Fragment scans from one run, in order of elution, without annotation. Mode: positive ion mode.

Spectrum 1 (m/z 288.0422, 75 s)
strong (>30%): 224.000
medium (5-30%): 247.016 242.011 113.059 225.003 196.005 177.995
weak (<5%): 205.989 248.019 114.063 271.059 165.054 243.014 69.033 90.977 209.985 130.065

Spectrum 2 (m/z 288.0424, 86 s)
strong (>30%): 224.000 247.016
medium (5-30%): 242.011 113.060 196.005 177.994 225.003
weak (<5%): 205.989 146.060 114.063 248.019 90.977 165.054 118.065 271.060 125.034 130.065 243.015 69.034 209.985 194.961 243.065 288.043

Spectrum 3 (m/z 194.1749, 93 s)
strong (>30%): 165.088
medium (5-30%): 135.044 177.054 110.060 177.102
weak (<5%): 69.045 149.059 152.070 153.055 149.107 170.972 135.092 107.049 93.070 89.059 98.071 121.028 176.070 81.070 147.091 121.065 134.060 167.033 135.116 79.054 125.059 67.054 111.968 95.085 159.092 141.970 111.063 176.035 149.096 149.132 82.065

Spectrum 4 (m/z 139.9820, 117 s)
strong (>30%): 116.966 139.982
medium (5-30%): 80.945 121.028 117.966
weak (<5%): 97.065 98.955 74.096 115.970 95.085 93.070 56.965 81.033 95.049 83.049 67.054 112.076 69.070 112.039 81.070 111.044 79.054 111.081 55.054 134.976 121.047 122.031 80.049

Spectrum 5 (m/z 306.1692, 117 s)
strong (>30%): 306.169
medium (5-30%): 174.052
weak (<5%): 263.151 113.060 114.063 234.148 262.143 288.159 277.166 235.155 287.162 175.056 264.157 81.070 276.994 206.154 165.054

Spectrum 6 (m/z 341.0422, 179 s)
strong (>30%): 341.042 279.117 249.107 217.080
weak (<5%): 116.070 241.095 280.120 293.132 250.109 298.273 187.070 278.049 280.264 69.070 218.083 192.065 174.091 70.065 60.045 263.054 109.101 81.070 101.096 95.085 319.077

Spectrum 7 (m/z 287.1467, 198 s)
strong (>30%): 163.072
medium (5-30%): 181.083 113.059 151.072 225.109 195.099 165.088
weak (<5%): 164.077 177.088 165.054 69.033 207.099 244.133 55.030 182.087 114.063

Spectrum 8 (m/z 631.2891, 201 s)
strong (>30%): 293.133 299.109
medium (5-30%): 355.169 213.073 325.158 195.062 217.080 294.135 300.112
weak (<5%): 263.122 249.107 261.106 69.991 356.171 323.090 326.160 127.036

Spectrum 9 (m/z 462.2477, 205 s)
strong (>30%): 418.222 462.253 444.201 320.148
medium (5-30%): 419.226 445.203 362.197 355.177 260.164 344.148
weak (<5%): 356.184 346.163 400.219 316.153 400.164 374.196 402.189 330.169 318.169 332.148 321.152 244.133 388.137 372.178 326.139 300.159 416.208 357.152 306.171 258.147 286.143 298.144 302.138 288.123 304.153 299.187

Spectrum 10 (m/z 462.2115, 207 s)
strong (>30%): 418.222 444.201 462.207 355.177 320.149 400.172
medium (5-30%): 418.179 356.184 374.195 260.164 445.204 419.232 362.199 372.180 299.187 245.069 316.154 344.148 202.180 402.189 306.168 401.174 328.190 263.080
weak (<5%): 346.165 244.133 318.170 288.159 293.133 330.168 419.184 332.148 344.186 305.161 322.165 270.113

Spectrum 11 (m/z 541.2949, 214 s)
strong (>30%): 195.099 165.088 207.099 177.088 163.072 283.151
medium (5-30%): 239.125 151.072 301.161 271.151 227.125 315.177
weak (<5%): 289.162 241.141 253.141 196.102 209.114 208.102 166.093 333.187 269.135 197.114 285.166 284.153 257.134 509.269 240.127 120.081 178.091

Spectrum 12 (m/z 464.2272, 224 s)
strong (>30%): 464.224 420.198
medium (5-30%): 288.159 290.174 306.169 421.202 289.166
weak (<5%): 364.174 290.138 319.117 273.171 274.143 358.200 334.164 316.154 272.164 260.128 419.167 350.159 402.230 446.210 291.178 346.164 302.174 307.173 300.160 333.155 261.171 378.193 318.169 83.049 304.155 246.111 428.207 365.179 163.076

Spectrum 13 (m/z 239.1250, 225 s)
strong (>30%): 163.072 198.112
medium (5-30%): 177.088 209.114
weak (<5%): 55.029 164.077 153.091 239.124 181.085 199.115 180.101 142.050 125.023 139.039

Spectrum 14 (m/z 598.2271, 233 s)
strong (>30%): 598.227
medium (5-30%): 440.169 380.148 364.153 580.216 365.161 408.143 424.175 337.164
weak (<5%): 381.154 536.234 441.174 313.131 475.224 422.160 581.218 322.143 249.106 336.156 363.145 423.164 336.128 366.173 261.107 84.081 393.158 507.249 409.146 570.233 474.224 396.143 366.131 538.207 338.137 476.221 281.136

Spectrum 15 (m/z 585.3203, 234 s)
strong (>30%): 195.098 165.088 207.098
medium (5-30%): 177.088 283.151 271.151 301.161
weak (<5%): 289.161 241.140 253.140 196.102 377.213 269.135 337.158 166.093 359.203 284.154 208.102 585.320 213.109

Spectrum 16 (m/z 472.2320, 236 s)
strong (>30%): 472.232
medium (5-30%): 340.153 416.169 372.179
weak (<5%): 330.169 313.166 341.156 328.190 417.173 296.127 277.166 251.151 354.170 434.179 398.157 373.183 440.204 219.161 315.109 357.156 285.172 298.143 300.086 258.076 384.143 444.238 328.153 341.094 331.173

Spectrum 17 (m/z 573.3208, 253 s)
strong (>30%): 207.099 177.088 283.151
medium (5-30%): 301.161 195.099 315.177 213.123 165.088 239.125 269.135 163.072 284.154 208.102
weak (<5%): 253.141 70.065 227.125 178.092 177.056 72.081 70.082 302.165 225.109 100.075 151.072 116.070 297.166

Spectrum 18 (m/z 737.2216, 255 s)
strong (>30%): 675.184 719.210 737.221
medium (5-30%): 676.187 595.159 720.214 601.149 693.195 559.137 535.139 337.159 615.163 663.148 647.190 519.143 701.200 563.131 596.162
weak (<5%): 602.152 694.199 588.179 629.179 619.158 681.158 545.161 560.141 536.143 691.216 616.167 468.120 573.152 577.148 537.137 587.145 664.150 648.194

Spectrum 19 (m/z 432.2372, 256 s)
strong (>30%): 432.242
medium (5-30%): 301.167 388.211 400.211 330.168 329.157 304.190 414.227 334.164
weak (<5%): 276.159 348.180 372.179 316.154 288.159 413.215 302.171 375.162 356.185 314.174 313.165 328.154 332.185 387.198 357.151 318.169 306.205 260.164 305.101 83.049 401.216 358.201 273.171 287.091 389.212 111.080 357.193

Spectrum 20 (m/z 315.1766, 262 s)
strong (>30%): 177.088 207.099
medium (5-30%): 297.039 120.081 253.140 283.151
weak (<5%): 178.092 208.102 275.125 163.073 298.042 166.086 193.119 121.084

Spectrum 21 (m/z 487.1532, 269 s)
strong (>30%): 487.154 247.048 315.074 401.111
medium (5-30%): 161.012 229.038 333.085 179.022 297.064 270.064 265.059 338.090 143.001 289.059 356.101 203.022 205.038
weak (<5%): 383.104 221.033 248.052 316.078 116.986 197.033 456.202 184.028 402.113 287.085 252.053 187.027 98.975 124.990 83.049 100.991 443.120 134.996 470.216

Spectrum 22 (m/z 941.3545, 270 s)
strong (>30%): 493.164 321.091 235.055 407.128 149.018
medium (5-30%): 303.081 217.044 494.168 131.008 471.182 389.118
weak (<5%): 281.099 777.207 408.131 322.095 191.029 277.065 363.103 236.059 367.134 195.063 819.218 778.210 299.108 472.185

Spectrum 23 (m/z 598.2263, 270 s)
strong (>30%): 554.200 598.227 364.154
medium (5-30%): 440.169 509.216 555.211 365.161 477.191 537.211 495.200 449.198 259.096 424.175 510.219 538.215 380.150 519.201 478.195 408.143 279.122 435.182 491.205 496.204 431.185 459.179 450.201 467.205 556.224 520.204
weak (<5%): 494.182 453.190 492.205 441.170 421.199 579.220 401.122

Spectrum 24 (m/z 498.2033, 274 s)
strong (>30%): 382.119 383.126 498.203
medium (5-30%): 454.177 384.131
weak (<5%): 354.088 348.159 338.068 308.082 337.065 349.166 215.127 83.049 455.179 438.119 301.179 127.075 398.115 418.202 353.080 111.080

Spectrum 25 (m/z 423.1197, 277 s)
strong (>30%): 323.067
medium (5-30%): 265.026 287.010 324.071 423.119 319.072 305.020 293.057
weak (<5%): 337.083 83.049 261.031 55.054 259.015 305.056 223.015 335.104 303.041 275.047 381.109 321.052 277.025 268.072 177.088 181.005 309.016 288.013 279.041 309.087 207.098 361.083 266.029 219.020 59.049 220.999 208.102 347.067

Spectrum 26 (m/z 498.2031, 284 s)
strong (>30%): 382.120 383.126 498.203
medium (5-30%): 454.177 384.131
weak (<5%): 354.089 398.089 71.049 353.081 308.083 83.049 397.086 455.182 456.130 418.199 111.080

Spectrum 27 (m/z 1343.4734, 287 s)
strong (>30%): 683.228
medium (5-30%): 579.218 665.218 684.231 491.204 561.207 473.192 519.202
weak (<5%): 639.239 501.187 465.150 580.222 623.207 666.220 463.211 577.203 551.224 377.136 405.128 475.209 605.199 562.211 492.207 457.198 533.214

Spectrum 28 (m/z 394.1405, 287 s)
strong (>30%): 306.125
medium (5-30%): 394.140 307.128 352.130
weak (<5%): 262.099 316.154 309.111 334.120 194.036

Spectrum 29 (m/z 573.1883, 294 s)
strong (>30%): 573.192 247.048 315.074 333.085
medium (5-30%): 229.038 161.012 270.064 265.059 179.022 356.101 487.149 401.112 297.064 383.102 143.001 338.090 205.038 203.022 289.059
weak (<5%): 469.140 197.033 221.033 248.051 294.088 353.083 316.077 187.027 184.028 252.054 334.089 327.068 124.992 116.986 424.128 98.975 111.080

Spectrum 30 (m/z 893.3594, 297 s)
strong (>30%): 893.359 281.099 359.130 445.167 273.094 195.062 367.135
medium (5-30%): 531.204 617.239 299.109 471.182 385.146 557.219 213.073 453.172 703.276 643.255 789.312
weak (<5%): 282.102 446.169 532.206 360.134 539.209 368.139 618.242 274.098 558.223 704.277 472.186 454.175 644.260 790.317 196.066 386.150 109.026 300.113

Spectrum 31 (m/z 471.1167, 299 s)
strong (>30%): 370.057 371.064
medium (5-30%): 471.116 427.089 326.031 354.125 397.104 355.130 372.068 443.121
weak (<5%): 111.080 398.108 325.023 410.122 83.049 350.101 412.090 327.037 356.128 55.054 383.062 428.087 399.102 101.096 69.070 55.018 425.050 101.060 179.034 73.065

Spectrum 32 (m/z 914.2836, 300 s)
strong (>30%): 449.135 349.083 305.056
medium (5-30%): 450.138 350.086 405.109 343.072 438.224
weak (<5%): 287.010 825.251 308.103 397.104 306.060 387.098 279.101 305.022 827.248 826.255 307.096 83.049 361.082 407.125 437.154 111.080 315.077 363.099 359.103 439.222 297.111 304.048 325.061 369.087 361.120 277.025 438.160 261.031

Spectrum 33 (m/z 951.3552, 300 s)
strong (>30%): 432.156 476.182
medium (5-30%): 433.159 417.133 404.161 477.185 399.101
weak (<5%): 400.105 376.130 406.104 362.151 388.168 397.105 418.136 405.165 373.143 398.107 386.151 375.122

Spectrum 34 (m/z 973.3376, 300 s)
strong (>30%): 397.104 498.164
medium (5-30%): 398.109 470.169 440.205 454.137
weak (<5%): 499.167 398.190 312.039 368.102 340.070 368.185

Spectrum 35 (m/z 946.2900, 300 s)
strong (>30%): 397.104
medium (5-30%): 498.164 398.109 470.169 454.138
weak (<5%): 499.168 440.205 312.039 471.328 368.103 340.070 396.096 399.112

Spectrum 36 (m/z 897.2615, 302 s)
strong (>30%): 349.083 449.135 305.057
medium (5-30%): 350.086 450.139 405.109 343.073 287.010
weak (<5%): 279.101 83.049 306.060 308.103 307.096 305.022 407.124 387.099 315.078 361.082 397.104 261.032 363.099 317.093 304.048 299.083 361.121 392.065 359.102 297.112 399.104 415.174 277.025 333.089 280.107 351.080 369.088 337.158

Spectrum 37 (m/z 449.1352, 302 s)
strong (>30%): 349.083 305.057
medium (5-30%): 449.135 350.086 287.010 343.072 405.109 308.103 306.060 83.049 279.101 307.096
weak (<5%): 315.077 55.054 387.098 305.023 261.031 361.082 304.049 317.093 407.125 363.098 277.025 359.104 333.084 325.062 297.111 280.107 291.077 361.121 335.104 299.082 235.111 235.052 251.106 369.087

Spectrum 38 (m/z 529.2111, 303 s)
strong (>30%): 485.183 529.209
medium (5-30%): 457.189 486.186 470.160 459.133
weak (<5%): 415.179 111.080 99.068 372.099 83.049 441.194 429.157 471.164 458.193 441.121 414.135 227.106 369.110 55.018 487.198 342.124 439.181 428.149

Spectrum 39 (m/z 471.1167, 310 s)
strong (>30%): 370.057 371.064
medium (5-30%): 471.116 427.089 111.080 372.068 443.121
weak (<5%): 83.050 322.138 412.092 55.055 407.143 55.019 428.090 406.148 69.071 439.174 307.094 435.139 329.099 81.071 107.085 440.207 95.086 220.169 369.048 109.101 388.178 69.034 316.155 123.081 391.115 425.046 341.017

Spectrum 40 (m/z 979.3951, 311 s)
strong (>30%): 979.395 281.099 367.135 359.130 195.062
medium (5-30%): 445.166 273.094 531.203 617.239 453.172 299.109 703.275 557.218 385.146 471.182 643.254 213.073 789.311 729.291 539.209 875.347
weak (<5%): 282.102 446.170 532.207 368.138 618.242 360.134 625.243 704.277 454.176 558.222 790.316 274.097 876.350 644.259 196.066

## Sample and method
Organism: Alternaria
Acquired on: Q Exactive
Run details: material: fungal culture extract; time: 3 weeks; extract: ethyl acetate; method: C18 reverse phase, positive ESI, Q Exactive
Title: Chemical and Genetic Fungal Diversity
Accession: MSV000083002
